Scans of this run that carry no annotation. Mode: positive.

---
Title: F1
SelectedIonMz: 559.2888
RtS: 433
peaks:
- [107.0504, 9]
- [179.1425, 9]
- [272.2014, 11]
- [278.1934, 11]
- [333.1932, 10]
- [421.3123, 9]
- [463.3056, 8]
- [480.3355, 9]
- [550.3992, 9]
- [559.2813, 100]

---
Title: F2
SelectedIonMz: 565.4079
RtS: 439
peaks:
- [89.0588, 98]
- [133.0854, 97]
- [177.1112, 77]
- [199.1210, 69]
- [221.1404, 93]
- [450.2618, 63]
- [556.8986, 61]
- [557.3995, 100]
- [557.9023, 63]
- [559.3809, 82]

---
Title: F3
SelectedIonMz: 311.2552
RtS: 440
peaks:
- [137.1371, 42]
- [139.1066, 42]
- [179.1743, 31]
- [211.2498, 46]
- [214.0793, 40]
- [219.2144, 31]
- [224.2228, 38]
- [227.1045, 52]
- [295.8902, 49]
- [311.2520, 100]

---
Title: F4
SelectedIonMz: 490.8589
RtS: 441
peaks:
- [89.0587, 94]
- [102.0684, 52]
- [133.0857, 89]
- [164.1035, 53]
- [177.1096, 100]
- [199.1234, 90]
- [305.7369, 50]
- [327.1966, 61]
- [349.2242, 50]
- [488.3634, 74]

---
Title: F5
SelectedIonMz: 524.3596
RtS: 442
peaks:
- [89.0575, 100]
- [133.0862, 54]
- [162.1148, 43]
- [177.1120, 68]
- [276.1446, 40]
- [509.4078, 52]
- [512.8759, 61]
- [515.3486, 88]
- [521.3922, 43]
- [524.3538, 42]

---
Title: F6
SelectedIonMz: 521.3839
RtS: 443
peaks:
- [108.0937, 42]
- [124.0803, 46]
- [133.0871, 71]
- [179.1185, 38]
- [185.1223, 45]
- [252.1610, 38]
- [287.1773, 39]
- [393.8012, 38]
- [414.7699, 49]
- [512.8785, 100]

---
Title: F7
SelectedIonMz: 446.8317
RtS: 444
peaks:
- [89.0585, 73]
- [124.0834, 57]
- [133.1163, 55]
- [177.1137, 100]
- [187.1565, 55]
- [296.1741, 54]
- [301.1763, 56]
- [311.2923, 98]
- [427.3614, 54]
- [444.4027, 58]

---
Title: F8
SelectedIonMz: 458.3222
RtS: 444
peaks:
- [89.0582, 100]
- [133.0852, 81]
- [177.1133, 74]
- [199.1597, 35]
- [210.1155, 60]
- [221.1391, 45]
- [319.7563, 44]
- [351.2020, 33]
- [439.3517, 33]
- [449.3080, 93]

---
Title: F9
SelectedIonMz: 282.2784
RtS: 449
peaks:
- [91.0551, 71]
- [97.1032, 96]
- [121.0953, 100]
- [139.1089, 67]
- [149.1357, 71]
- [153.1560, 87]
- [187.0285, 70]
- [191.1068, 80]
- [205.1914, 78]
- [223.2384, 80]

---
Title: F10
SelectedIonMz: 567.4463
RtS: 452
peaks:
- [89.0583, 33]
- [97.1071, 30]
- [117.0906, 34]
- [133.0833, 52]
- [241.2455, 31]
- [259.1503, 23]
- [285.2761, 47]
- [371.2210, 46]
- [565.4430, 26]
- [567.4396, 100]

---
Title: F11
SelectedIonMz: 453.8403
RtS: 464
peaks:
- [80.9493, 52]
- [127.1479, 55]
- [133.0851, 77]
- [177.1100, 96]
- [199.1247, 47]
- [221.1300, 85]
- [243.1421, 47]
- [299.2887, 46]
- [349.2169, 48]
- [435.3705, 100]

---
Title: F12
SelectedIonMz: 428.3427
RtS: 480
peaks:
- [88.8679, 6]
- [96.0891, 8]
- [107.0663, 8]
- [172.0668, 6]
- [207.1724, 6]
- [274.2581, 8]
- [382.2998, 6]
- [418.3046, 6]
- [426.3436, 6]
- [428.3415, 100]

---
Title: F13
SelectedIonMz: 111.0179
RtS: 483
peaks:
- [97.5092, 22]
- [99.5104, 40]
- [100.5079, 30]
- [106.0142, 31]
- [108.5161, 100]
- [109.5135, 30]
- [111.0192, 24]

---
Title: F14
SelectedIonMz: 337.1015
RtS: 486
peaks:
- [121.0995, 42]
- [140.0741, 51]
- [184.8841, 63]
- [189.0046, 47]
- [203.0979, 33]
- [224.9106, 38]
- [263.1013, 34]
- [316.2923, 41]
- [320.2751, 36]
- [337.1027, 100]

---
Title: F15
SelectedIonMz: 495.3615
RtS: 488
peaks:
- [107.0832, 33]
- [133.1029, 28]
- [225.0240, 22]
- [301.7973, 23]
- [379.8355, 26]
- [385.3180, 26]
- [477.3948, 25]
- [478.4110, 22]
- [493.3530, 22]
- [495.3609, 100]

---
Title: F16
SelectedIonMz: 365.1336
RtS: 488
peaks:
- [89.0554, 35]
- [125.0605, 37]
- [149.0167, 42]
- [161.0944, 37]
- [178.9667, 32]
- [237.0675, 47]
- [263.2047, 45]
- [349.2982, 33]
- [363.3054, 33]
- [365.1312, 100]

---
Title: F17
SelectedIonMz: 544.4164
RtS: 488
peaks:
- [89.0592, 52]
- [125.0961, 52]
- [133.0840, 49]
- [163.0939, 56]
- [163.1523, 52]
- [205.2027, 49]
- [227.1270, 69]
- [369.9398, 52]
- [510.3882, 100]
- [542.4476, 50]

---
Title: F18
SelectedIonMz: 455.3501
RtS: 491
peaks:
- [121.0647, 65]
- [121.0997, 47]
- [180.1790, 56]
- [185.1277, 57]
- [193.1598, 49]
- [199.1499, 76]
- [257.1943, 52]
- [287.2043, 51]
- [395.3326, 53]
- [455.3458, 100]

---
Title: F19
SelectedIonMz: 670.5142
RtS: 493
peaks:
- [140.0697, 42]
- [158.0261, 52]
- [177.1128, 51]
- [183.0967, 48]
- [299.3129, 54]
- [523.8044, 54]
- [652.4783, 46]
- [659.9437, 52]
- [668.4638, 65]
- [670.5145, 100]

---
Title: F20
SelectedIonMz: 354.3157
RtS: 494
peaks:
- [123.1183, 66]
- [141.1112, 69]
- [147.1153, 58]
- [197.1390, 51]
- [226.9418, 66]
- [275.1772, 53]
- [319.2016, 69]
- [331.3017, 100]
- [332.3077, 58]
- [335.2314, 40]

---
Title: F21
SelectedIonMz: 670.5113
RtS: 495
peaks:
- [87.0408, 48]
- [145.1232, 49]
- [161.0843, 47]
- [260.1752, 51]
- [326.9661, 58]
- [337.2618, 50]
- [350.8156, 48]
- [377.2440, 47]
- [521.3902, 59]
- [670.5178, 100]

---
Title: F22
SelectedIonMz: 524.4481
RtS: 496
peaks:
- [89.0603, 45]
- [131.0508, 46]
- [147.1105, 45]
- [226.9455, 41]
- [283.1721, 42]
- [381.3246, 73]
- [483.3326, 43]
- [507.1002, 56]
- [507.4215, 100]
- [508.4306, 53]

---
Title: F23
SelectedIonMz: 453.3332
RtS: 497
peaks:
- [147.1153, 53]
- [159.1198, 57]
- [177.1549, 59]
- [197.1307, 53]
- [203.1830, 92]
- [235.8539, 61]
- [253.8746, 54]
- [317.2017, 56]
- [451.3484, 71]
- [453.3368, 100]

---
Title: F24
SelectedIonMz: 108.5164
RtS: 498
peaks:
- [87.0037, 40]
- [98.0163, 100]
- [100.0120, 59]

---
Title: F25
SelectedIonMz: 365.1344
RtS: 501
peaks:
- [149.0436, 16]
- [151.0915, 21]
- [234.9575, 16]
- [256.0461, 20]
- [349.2987, 17]
- [351.4308, 2]
- [363.2604, 15]
- [365.1325, 100]

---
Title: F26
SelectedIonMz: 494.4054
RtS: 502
peaks:
- [133.0912, 51]
- [151.1113, 41]
- [177.1605, 35]
- [214.1580, 40]
- [239.1402, 38]
- [252.8752, 35]
- [267.1595, 52]
- [322.2606, 35]
- [449.3751, 100]
- [494.4023, 90]

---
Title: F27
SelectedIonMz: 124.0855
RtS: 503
peaks:
- [83.0646, 21]
- [107.0545, 25]
- [124.0862, 100]

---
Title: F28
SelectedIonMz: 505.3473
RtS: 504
peaks:
- [157.1177, 14]
- [287.9898, 15]
- [300.8004, 18]
- [428.3515, 14]
- [464.3501, 14]
- [467.6975, 16]
- [475.1646, 15]
- [489.4140, 15]
- [503.3430, 15]
- [505.3458, 100]

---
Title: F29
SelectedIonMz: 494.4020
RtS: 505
peaks:
- [129.0581, 54]
- [133.0887, 57]
- [137.0533, 50]
- [171.0124, 61]
- [195.0653, 57]
- [317.1913, 51]
- [447.8145, 50]
- [449.4031, 100]
- [450.4055, 50]
- [494.4010, 50]

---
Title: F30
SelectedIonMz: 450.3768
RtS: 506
peaks:
- [133.0829, 80]
- [195.1207, 72]
- [211.2612, 100]
- [218.0325, 89]
- [263.1982, 76]
- [314.0549, 72]
- [405.3499, 92]
- [406.3575, 75]
- [415.3187, 74]
- [428.1906, 99]

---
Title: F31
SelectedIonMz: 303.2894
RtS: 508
peaks:
- [113.0662, 49]
- [153.1265, 28]
- [238.8678, 33]
- [245.8807, 42]
- [261.8906, 41]
- [283.2593, 43]
- [285.2765, 100]
- [286.1069, 8]
- [286.2860, 55]
- [303.2926, 91]

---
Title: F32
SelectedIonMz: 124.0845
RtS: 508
peaks:
- [123.0898, 23]
- [124.0312, 28]
- [124.0887, 100]

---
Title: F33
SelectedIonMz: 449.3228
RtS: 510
peaks:
- [133.0885, 19]
- [155.0709, 15]
- [177.1125, 21]
- [222.9917, 22]
- [348.1584, 14]
- [405.3750, 18]
- [427.1955, 16]
- [434.3872, 18]
- [447.3010, 23]
- [449.3169, 100]

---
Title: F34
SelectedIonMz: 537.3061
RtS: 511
peaks:
- [124.9182, 49]
- [133.0863, 64]
- [202.8912, 51]
- [238.1921, 63]
- [300.2933, 50]
- [307.0380, 55]
- [434.6772, 53]
- [520.5190, 100]
- [521.3447, 59]
- [534.3909, 66]

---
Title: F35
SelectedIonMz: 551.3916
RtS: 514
peaks:
- [85.1006, 54]
- [114.0899, 47]
- [133.1001, 46]
- [226.9606, 42]
- [274.1857, 52]
- [303.2323, 44]
- [384.7330, 57]
- [540.8954, 46]
- [549.4120, 86]
- [551.3904, 100]

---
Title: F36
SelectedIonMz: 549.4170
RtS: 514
peaks:
- [83.9983, 36]
- [89.0554, 100]
- [245.1351, 44]
- [341.3081, 57]
- [528.0021, 36]
- [532.3948, 35]
- [532.4067, 46]
- [540.9102, 51]
- [541.3975, 41]
- [549.4111, 66]

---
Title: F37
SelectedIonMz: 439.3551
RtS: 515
peaks:
- [109.1004, 32]
- [120.0866, 27]
- [121.0689, 32]
- [134.9989, 32]
- [179.1342, 23]
- [223.1492, 27]
- [351.1993, 28]
- [435.4362, 34]
- [436.8976, 28]
- [439.3544, 100]

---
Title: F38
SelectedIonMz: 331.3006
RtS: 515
peaks:
- [77.0132, 29]
- [121.0646, 26]
- [141.9793, 32]
- [142.1617, 25]
- [145.1017, 24]
- [149.0618, 100]
- [171.1578, 24]
- [294.2201, 29]
- [310.6819, 29]
- [331.2980, 49]

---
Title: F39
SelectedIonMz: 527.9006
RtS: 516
peaks:
- [111.0675, 59]
- [133.0840, 100]
- [193.1268, 58]
- [229.1464, 54]
- [358.2614, 54]
- [392.7410, 60]
- [518.8748, 59]
- [519.3818, 50]
- [519.4107, 53]
- [522.3723, 50]

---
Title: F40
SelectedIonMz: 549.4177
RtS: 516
peaks:
- [221.1407, 61]
- [233.1875, 58]
- [319.2307, 59]
- [406.2580, 55]
- [414.7443, 57]
- [490.3339, 55]
- [491.3909, 66]
- [541.3903, 71]
- [547.3763, 59]
- [549.4251, 100]

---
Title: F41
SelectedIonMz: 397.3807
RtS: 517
peaks:
- [97.1014, 36]
- [109.1020, 38]
- [123.1121, 31]
- [148.1205, 37]
- [148.9661, 43]
- [161.1403, 41]
- [215.1805, 35]
- [229.1990, 40]
- [267.1612, 32]
- [397.3786, 100]

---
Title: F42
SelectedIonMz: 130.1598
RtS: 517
peaks:
- [87.0410, 64]
- [111.0194, 100]
- [116.9683, 74]

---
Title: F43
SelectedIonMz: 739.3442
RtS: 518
peaks:
- [121.0977, 46]
- [231.2277, 46]
- [361.2328, 43]
- [366.1993, 42]
- [389.7333, 41]
- [390.7701, 39]
- [599.4152, 90]
- [600.4319, 100]
- [673.4645, 37]
- [737.5173, 39]

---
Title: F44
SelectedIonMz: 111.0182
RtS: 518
peaks:
- [88.0022, 44]
- [89.0028, 63]
- [97.0078, 70]
- [98.0101, 61]
- [101.0065, 32]
- [106.0140, 100]
- [109.0193, 44]
- [111.0148, 51]

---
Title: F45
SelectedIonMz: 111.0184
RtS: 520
peaks:
- [87.9985, 100]
- [89.0009, 99]
- [98.0830, 28]
- [100.0117, 87]

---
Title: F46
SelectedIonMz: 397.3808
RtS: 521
peaks:
- [85.1023, 51]
- [93.0692, 51]
- [123.1138, 49]
- [146.1211, 56]
- [147.1164, 58]
- [172.1083, 49]
- [173.1321, 48]
- [283.2454, 45]
- [378.3295, 49]
- [395.3662, 100]

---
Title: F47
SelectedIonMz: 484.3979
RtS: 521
peaks:
- [100.0120, 50]
- [101.0574, 77]
- [114.0621, 50]
- [153.0574, 47]
- [175.1108, 91]
- [211.1311, 100]
- [212.1330, 91]
- [275.0056, 44]
- [358.2566, 47]
- [478.3365, 54]

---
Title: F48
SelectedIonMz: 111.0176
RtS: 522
peaks:
- [94.9448, 52]
- [98.8644, 10]
- [100.0132, 100]
- [102.1408, 43]

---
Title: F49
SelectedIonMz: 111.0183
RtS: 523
peaks:
- [95.7348, 52]
- [97.0131, 75]
- [99.5094, 41]
- [100.5079, 60]
- [108.5177, 100]
- [109.5135, 63]

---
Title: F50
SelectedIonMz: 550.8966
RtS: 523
peaks:
- [115.1093, 33]
- [157.1301, 46]
- [173.1587, 65]
- [174.1567, 34]
- [227.1974, 40]
- [372.2417, 38]
- [533.5306, 40]
- [544.1533, 46]
- [546.4557, 38]
- [548.4595, 100]

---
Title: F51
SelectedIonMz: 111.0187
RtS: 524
peaks:
- [88.9972, 59]
- [97.0121, 50]
- [99.9445, 14]
- [101.0106, 37]
- [106.0141, 100]
- [111.0191, 46]

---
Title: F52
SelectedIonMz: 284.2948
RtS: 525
peaks:
- [80.9438, 74]
- [98.9592, 71]
- [109.0609, 90]
- [116.9765, 84]
- [156.8311, 81]
- [238.2474, 100]
- [239.0212, 92]
- [256.8907, 94]
- [261.8936, 76]
- [266.2871, 71]

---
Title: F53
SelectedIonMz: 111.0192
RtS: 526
peaks:
- [99.5107, 100]
- [100.0041, 22]
- [100.5048, 34]
- [108.5159, 26]
- [109.5152, 78]

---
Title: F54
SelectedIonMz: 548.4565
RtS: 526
peaks:
- [87.0407, 59]
- [97.1031, 63]
- [163.0862, 45]
- [239.1225, 48]
- [284.8134, 77]
- [298.7493, 47]
- [327.8077, 49]
- [356.7645, 44]
- [499.4027, 43]
- [548.4528, 100]

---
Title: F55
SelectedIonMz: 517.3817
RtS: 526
peaks:
- [82.9412, 49]
- [134.0282, 39]
- [174.9970, 37]
- [224.9225, 67]
- [261.1436, 64]
- [314.9925, 38]
- [336.2220, 46]
- [341.3005, 39]
- [515.3607, 58]
- [517.3855, 100]

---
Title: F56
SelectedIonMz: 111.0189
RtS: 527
peaks:
- [89.0029, 43]
- [96.0034, 44]
- [98.0063, 100]
- [98.0811, 10]
- [100.0141, 37]
- [106.0121, 35]
- [109.0194, 42]
- [109.1399, 19]

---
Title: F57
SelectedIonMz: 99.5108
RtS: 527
peaks:
- [97.0091, 83]
- [99.5072, 100]

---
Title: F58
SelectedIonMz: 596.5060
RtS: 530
peaks:
- [110.0723, 33]
- [111.0799, 35]
- [117.0906, 33]
- [133.0828, 44]
- [134.9851, 34]
- [183.1073, 35]
- [241.2054, 33]
- [579.4744, 51]
- [580.4868, 49]
- [596.5000, 100]

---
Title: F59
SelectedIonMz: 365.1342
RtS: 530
peaks:
- [158.9645, 31]
- [161.0491, 33]
- [172.1112, 29]
- [184.8816, 27]
- [202.8942, 27]
- [250.8871, 28]
- [252.8700, 39]
- [272.8673, 41]
- [309.2961, 38]
- [365.1396, 100]

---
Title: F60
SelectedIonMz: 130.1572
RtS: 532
peaks:
- [99.5113, 100]
- [99.6427, 14]
- [99.6646, 17]
- [106.0162, 29]
- [108.5170, 62]
- [109.4558, 13]
- [111.0197, 33]
- [130.1561, 49]

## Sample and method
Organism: Homo sapiens
Mass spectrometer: maXis
This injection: treatment: personal products resumed; clinical group: healthy; material: skin swab, Foot; time: week 9; method: C18 positive ESI, maXis Q-TOF
Project: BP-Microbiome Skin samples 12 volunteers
